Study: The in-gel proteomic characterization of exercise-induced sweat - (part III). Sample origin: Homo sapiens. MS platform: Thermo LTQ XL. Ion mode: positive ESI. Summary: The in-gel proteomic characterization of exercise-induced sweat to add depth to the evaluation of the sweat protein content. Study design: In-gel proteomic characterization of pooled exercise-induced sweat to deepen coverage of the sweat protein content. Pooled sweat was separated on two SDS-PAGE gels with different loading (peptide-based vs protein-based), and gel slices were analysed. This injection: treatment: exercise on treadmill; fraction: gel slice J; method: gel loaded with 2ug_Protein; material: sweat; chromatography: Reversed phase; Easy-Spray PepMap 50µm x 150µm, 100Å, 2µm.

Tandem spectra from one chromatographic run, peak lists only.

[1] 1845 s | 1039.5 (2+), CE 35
1876.0/50;1874.9/100;1761.9/50;1464.6/84;1359.8/57;1230.7/59;1022.4/48;1021.6/78;1000.6/54;614.4/87

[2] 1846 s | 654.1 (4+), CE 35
802.6/24;784.0/36;760.3/19;748.5/20;689.6/23;645.2/46;637.5/42;636.3/100;588.4/29;526.3/21

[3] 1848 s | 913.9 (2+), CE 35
1018.4/15;1000.5/22;904.5/11;896.2/100;887.3/16;883.3/9;878.7/8;809.5/23;791.6/27;704.3/19

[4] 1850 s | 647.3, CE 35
638.0/14;637.3/32;634.6/22;631.0/22;629.6/100;628.6/50;613.6/23;602.3/18;436.2/24;288.3/22

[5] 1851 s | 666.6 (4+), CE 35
855.9/69;826.8/60;822.9/34;820.8/29;817.3/100;816.3/29;794.0/29;655.4/33;653.9/51;651.1/29

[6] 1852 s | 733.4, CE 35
716.4/64;715.5/25;490.2/29;462.3/17;377.2/100;359.1/22;357.4/21;262.1/56;245.2/29;244.2/47

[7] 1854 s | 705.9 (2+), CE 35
1264.8/66;1151.7/84;1038.7/100;697.7/40;689.2/44;688.4/66;687.4/23;529.2/23;511.0/25;495.2/51

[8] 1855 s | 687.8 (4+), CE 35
883.8/76;882.4/43;855.0/60;845.3/100;822.2/63;678.6/49;676.7/48;674.9/68;670.7/46;669.6/44

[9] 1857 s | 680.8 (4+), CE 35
845.8/35;835.8/63;672.0/69;669.6/46;664.0/44;663.2/100;662.4/72;636.5/43;549.4/35;470.2/41

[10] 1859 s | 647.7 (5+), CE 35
749.3/45;748.4/21;712.2/100;706.8/87;702.4/19;599.6/27;588.4/19;548.7/17;512.9/18;475.2/46

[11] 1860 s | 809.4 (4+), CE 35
985.2/25;961.6/23;941.9/80;749.4/100;748.5/31;741.6/47;735.0/19;712.7/25;712.0/55;706.7/25

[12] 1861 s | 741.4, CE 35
724.6/100;723.5/32;707.5/19;706.6/9;681.5/15;664.5/10;567.4/9;531.4/6;497.2/6;453.4/7
